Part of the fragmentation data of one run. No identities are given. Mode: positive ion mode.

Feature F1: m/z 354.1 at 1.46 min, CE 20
```text
274.2	91
354.1	100
```

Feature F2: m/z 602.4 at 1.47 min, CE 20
```text
602.4	100
```

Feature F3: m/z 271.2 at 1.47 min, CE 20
```text
253.2	100
```

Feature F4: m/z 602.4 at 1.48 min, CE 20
```text
602.4	100
```

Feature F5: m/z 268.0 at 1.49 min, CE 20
```text
224.0	100
242.0	77
251.0	91
```

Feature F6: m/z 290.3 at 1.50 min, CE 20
```text
253.2	100
271.2	84
```

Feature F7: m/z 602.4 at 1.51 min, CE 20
```text
602.4	100
```

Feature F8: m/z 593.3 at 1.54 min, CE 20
```text
206.1	100
223.1	62
```

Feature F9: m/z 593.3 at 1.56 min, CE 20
```text
206.1	100
223.1	79
388.2	24
```

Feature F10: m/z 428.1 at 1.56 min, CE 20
```text
206.1	100
207.1	7
223.1	54
```

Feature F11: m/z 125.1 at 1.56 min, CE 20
```text
125.1	100
```

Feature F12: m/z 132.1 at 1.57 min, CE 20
```text
86.1	100
```

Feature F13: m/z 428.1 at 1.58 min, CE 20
```text
206.1	100
207.1	10
223.1	55
224.1	3
```

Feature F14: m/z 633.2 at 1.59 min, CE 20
```text
206.1	63
207.1	5
223.1	100
224.1	11
225.1	6
411.1	8
428.1	16
429.1	4
```

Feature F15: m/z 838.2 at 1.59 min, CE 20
```text
206.1	17
223.1	100
224.1	7
411.1	16
428.1	81
429.1	13
430.1	9
633.2	14
634.2	6
```

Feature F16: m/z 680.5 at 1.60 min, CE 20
```text
663.5	100
664.5	35
```

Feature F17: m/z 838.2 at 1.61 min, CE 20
```text
206.1	15
223.1	100
224.1	8
225.1	4
411.1	19
412.1	3
428.1	73
429.1	14
430.1	8
616.1	4
633.2	13
634.2	4
635.2	3
```

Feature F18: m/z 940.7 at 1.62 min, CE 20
```text
206.1	34
223.1	87
411.1	21
428.1	100
429.1	21
430.1	11
633.2	50
634.2	17
838.2	15
```

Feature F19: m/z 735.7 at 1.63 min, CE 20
```text
206.1	52
223.1	100
428.1	71
```

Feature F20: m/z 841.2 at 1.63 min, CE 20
```text
206.1	17
223.1	100
224.1	14
225.1	6
411.1	14
412.1	4
428.1	67
429.1	20
430.1	13
616.1	4
633.2	12
634.2	6
635.2	4
```

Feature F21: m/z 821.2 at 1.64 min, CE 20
```text
223.1	100
```

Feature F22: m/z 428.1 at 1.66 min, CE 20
```text
206.1	100
207.1	6
208.1	2
223.1	51
224.1	4
225.1	3
```

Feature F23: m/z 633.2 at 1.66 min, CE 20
```text
206.1	61
207.1	6
208.1	3
223.1	100
224.1	9
225.1	6
411.1	9
428.1	11
429.1	2
```

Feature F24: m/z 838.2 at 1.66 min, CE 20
```text
206.1	20
223.1	100
224.1	8
225.1	4
411.1	15
412.1	5
428.1	91
429.1	17
430.1	9
616.1	3
633.2	16
634.2	6
635.2	3
838.2	2
```

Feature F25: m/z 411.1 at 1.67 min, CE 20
```text
206.1	100
```

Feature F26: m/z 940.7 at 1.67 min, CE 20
```text
206.1	34
223.1	100
224.1	10
411.1	25
428.1	92
429.1	19
430.1	13
633.2	70
633.7	12
634.2	23
635.2	11
838.2	12
```

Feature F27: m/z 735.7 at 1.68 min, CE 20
```text
206.1	59
223.1	100
428.1	66
```

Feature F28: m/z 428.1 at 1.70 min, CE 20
```text
206.1	100
207.1	9
208.1	4
223.1	57
224.1	5
225.1	3
```

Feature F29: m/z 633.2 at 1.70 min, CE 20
```text
206.1	59
207.1	5
208.1	3
223.1	100
224.1	10
225.1	5
411.1	10
412.1	2
428.1	15
429.1	3
```

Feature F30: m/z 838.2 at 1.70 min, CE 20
```text
206.1	15
223.1	100
224.1	10
225.1	4
411.1	17
412.1	4
428.1	76
429.1	15
430.1	8
616.1	4
633.2	13
634.2	4
635.2	3
```

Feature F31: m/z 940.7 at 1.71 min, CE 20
```text
206.1	41
223.1	100
224.1	8
411.1	21
428.1	93
429.1	21
430.1	15
616.1	7
633.2	52
633.7	12
634.2	19
635.2	8
838.2	13
```

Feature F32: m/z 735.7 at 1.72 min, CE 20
```text
206.1	66
223.1	100
428.1	53
```

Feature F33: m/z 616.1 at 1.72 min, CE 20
```text
223.1	100
```

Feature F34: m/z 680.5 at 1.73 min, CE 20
```text
551.3	4
607.4	20
608.4	8
663.5	100
664.5	44
665.5	10
```

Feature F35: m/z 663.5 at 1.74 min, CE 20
```text
551.3	19
607.4	58
608.4	18
663.5	100
```

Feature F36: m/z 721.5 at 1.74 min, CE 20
```text
663.5	100
664.5	44
721.5	67
```

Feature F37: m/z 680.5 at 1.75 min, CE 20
```text
551.3	4
607.4	21
608.4	8
663.5	100
664.5	50
665.5	12
666.5	2
```

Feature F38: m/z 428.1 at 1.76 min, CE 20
```text
206.1	100
207.1	9
208.1	4
223.1	50
224.1	5
```

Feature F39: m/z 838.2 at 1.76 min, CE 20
```text
206.1	17
223.1	100
224.1	9
225.1	4
411.1	18
412.1	4
413.1	2
428.1	84
429.1	17
430.1	10
616.1	3
633.2	14
634.2	5
635.2	3
```

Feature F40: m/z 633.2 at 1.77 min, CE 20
```text
206.1	51
207.1	5
208.1	3
223.1	100
224.1	10
225.1	5
411.1	9
428.1	15
429.1	2
```

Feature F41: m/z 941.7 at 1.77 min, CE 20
```text
206.1	28
223.1	92
411.1	23
428.1	100
429.1	19
633.2	78
634.2	20
```

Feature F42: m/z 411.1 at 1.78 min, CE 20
```text
206.1	100
```

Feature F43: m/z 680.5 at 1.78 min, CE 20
```text
551.3	4
607.4	18
608.4	8
663.5	100
664.5	56
665.5	15
680.5	3
```

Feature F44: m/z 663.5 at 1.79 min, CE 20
```text
495.3	4
551.3	18
552.3	7
607.4	41
608.4	18
609.4	4
660.5	2
661.0	3
661.5	2
663.5	100
```

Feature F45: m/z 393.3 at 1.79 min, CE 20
```text
376.3	100
377.3	23
378.3	3
```

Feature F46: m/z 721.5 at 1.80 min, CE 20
```text
607.4	18
608.4	8
663.5	100
664.5	45
665.5	9
685.4	7
686.4	3
719.5	5
721.5	4
721.5	21
```

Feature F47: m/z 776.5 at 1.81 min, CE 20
```text
114.1	27
223.1	16
229.1	23
297.1	16
315.2	24
355.1	28
356.1	13
371.1	82
372.1	29
373.1	14
429.1	21
445.1	33
446.1	17
485.3	34
486.3	12
571.4	21
675.5	17
741.5	63
742.5	33
759.5	15
776.2	26
776.5	100
```

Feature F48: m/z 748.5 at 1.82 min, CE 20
```text
89.1	11
101.1	12
103.1	10
115.1	11
133.1	9
145.1	10
189.2	8
229.1	23
287.2	12
315.2	11
457.3	23
485.3	22
513.4	11
543.4	13
645.5	12
646.5	10
713.5	59
714.5	26
731.5	13
746.5	10
748.5	100
748.5	39
```

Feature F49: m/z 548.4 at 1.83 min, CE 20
```text
89.1	15
101.1	8
103.1	8
133.1	5
145.1	7
147.1	5
171.1	11
189.1	5
257.2	49
258.2	7
275.2	5
343.3	17
427.3	29
428.3	8
513.4	100
514.4	31
515.4	7
531.4	68
532.4	17
541.9	6
542.9	9
548.4	11
```

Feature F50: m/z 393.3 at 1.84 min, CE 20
```text
376.3	100
377.3	28
378.3	4
```

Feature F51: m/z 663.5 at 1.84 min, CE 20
```text
89.1	19
101.1	9
103.1	11
115.1	8
133.1	13
145.1	9
147.1	8
159.1	10
177.1	5
191.1	6
495.3	5
551.3	19
552.3	7
558.4	10
558.9	5
607.4	43
608.4	16
609.4	5
660.5	12
661.0	23
661.5	17
663.5	100
```

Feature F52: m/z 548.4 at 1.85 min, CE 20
```text
89.1	13
101.1	8
103.1	6
133.1	7
145.1	6
159.1	6
171.1	10
189.1	5
257.2	42
258.2	6
343.3	15
344.3	4
427.3	28
428.3	7
513.4	100
514.4	27
515.4	7
531.4	63
532.4	21
533.4	5
542.9	8
548.4	12
```

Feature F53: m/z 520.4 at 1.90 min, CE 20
```text
89.1	18
101.1	8
103.1	10
133.1	8
145.1	6
147.1	5
159.1	6
171.1	11
229.1	47
230.2	5
257.2	18
315.2	27
399.2	7
427.3	15
485.3	100
486.3	30
487.3	6
503.3	28
504.3	8
513.9	7
514.4	5
520.4	10
```

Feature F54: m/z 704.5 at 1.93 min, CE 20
```text
87.1	7
89.1	35
101.1	8
101.1	20
103.1	23
115.1	15
117.1	7
131.1	8
133.1	28
145.1	21
147.1	19
159.1	22
161.1	7
177.1	12
189.2	10
191.1	12
203.2	8
205.1	5
371.1	6
602.4	8
602.9	6
704.5	100
```

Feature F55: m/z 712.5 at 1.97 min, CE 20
```text
87.1	11
89.1	56
101.1	11
101.1	21
103.1	31
115.1	18
117.1	9
131.1	10
133.1	41
145.1	24
147.1	29
159.1	21
161.1	8
177.1	15
189.2	10
191.1	15
203.2	9
205.1	9
617.4	7
709.8	7
710.5	8
712.5	100
```

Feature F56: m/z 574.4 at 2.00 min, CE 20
```text
87.0	16
87.1	12
89.1	100
101.1	19
101.1	39
103.1	59
115.1	21
117.1	15
131.1	13
133.1	63
145.1	30
147.1	40
159.1	30
161.1	15
177.1	20
189.2	11
191.1	17
564.9	18
565.4	12
565.9	11
572.4	20
574.4	76
```

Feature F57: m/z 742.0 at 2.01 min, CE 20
```text
87.0	10
87.1	13
89.1	63
101.1	14
101.1	25
103.1	37
115.1	17
117.1	11
129.1	10
131.1	11
133.1	48
145.1	27
147.1	32
159.1	26
161.1	10
177.1	22
189.2	10
191.1	22
203.2	10
205.1	9
739.5	12
742.0	100
```

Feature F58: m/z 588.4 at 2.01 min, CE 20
```text
87.0	15
87.1	12
89.1	100
101.1	16
101.1	30
103.1	60
115.1	21
117.1	17
129.1	12
131.1	15
133.1	73
145.1	27
147.1	44
159.1	24
161.1	14
177.1	22
191.1	24
203.2	12
299.1	26
300.1	22
579.9	19
588.4	90
```

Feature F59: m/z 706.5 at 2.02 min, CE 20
```text
87.0	9
87.1	9
89.1	52
101.1	11
101.1	22
103.1	41
115.1	20
117.1	10
131.1	10
133.1	51
145.1	26
147.1	41
159.1	26
161.1	14
177.1	25
189.2	10
191.1	24
203.2	9
205.1	13
704.5	100
704.8	9
706.5	80
```

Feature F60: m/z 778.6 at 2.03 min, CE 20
```text
87.0	10
87.1	9
89.1	48
101.1	12
101.1	17
103.1	33
115.1	14
117.1	13
131.1	13
133.1	47
145.1	24
147.1	42
159.1	21
161.1	12
177.1	20
189.2	9
191.1	20
203.2	10
205.2	13
776.6	22
778.2	9
778.6	100
```

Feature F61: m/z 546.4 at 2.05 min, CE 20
```text
87.0	13
89.1	94
101.1	18
101.1	24
103.1	52
133.1	67
145.1	20
147.1	40
159.1	17
171.1	13
177.1	21
191.1	18
257.2	47
343.3	27
427.3	30
513.4	100
514.4	30
529.4	17
531.4	67
532.4	18
544.4	36
546.4	62
```

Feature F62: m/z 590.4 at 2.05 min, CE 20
```text
87.0	12
87.1	10
89.1	100
101.1	15
101.1	21
103.1	54
115.1	15
117.1	11
129.1	10
133.1	69
145.1	21
147.1	41
159.1	16
161.1	11
177.1	23
191.1	20
573.4	9
579.9	10
587.4	10
587.9	15
588.4	51
590.4	59
```

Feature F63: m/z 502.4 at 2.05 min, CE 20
```text
87.0	11
89.1	100
101.1	16
101.1	22
103.1	60
115.1	9
117.1	9
133.1	53
145.1	11
147.1	40
159.1	10
161.1	11
177.1	13
191.1	13
257.2	9
471.3	28
485.3	32
489.3	8
491.9	11
492.8	11
500.4	16
502.4	66
```

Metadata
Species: Homo sapiens
Mass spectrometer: Bruker Impact II QqTOF
Preparation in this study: Serum extracted with methanol and methyl tert-butyl ether, polar phase reconstituted in acetonitrile/water; HILIC (SeQuant ZIC-pHILIC) LC-MS/MS on Bruker Impact II QqTOF, data-dependent acquisition, positive mode.
Method: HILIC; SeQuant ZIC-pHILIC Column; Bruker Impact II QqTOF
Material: serum
Clinical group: compensated NAFLD-related cirrhosis
Sample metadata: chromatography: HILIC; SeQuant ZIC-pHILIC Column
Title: Cirrhosis-related metabolomics study
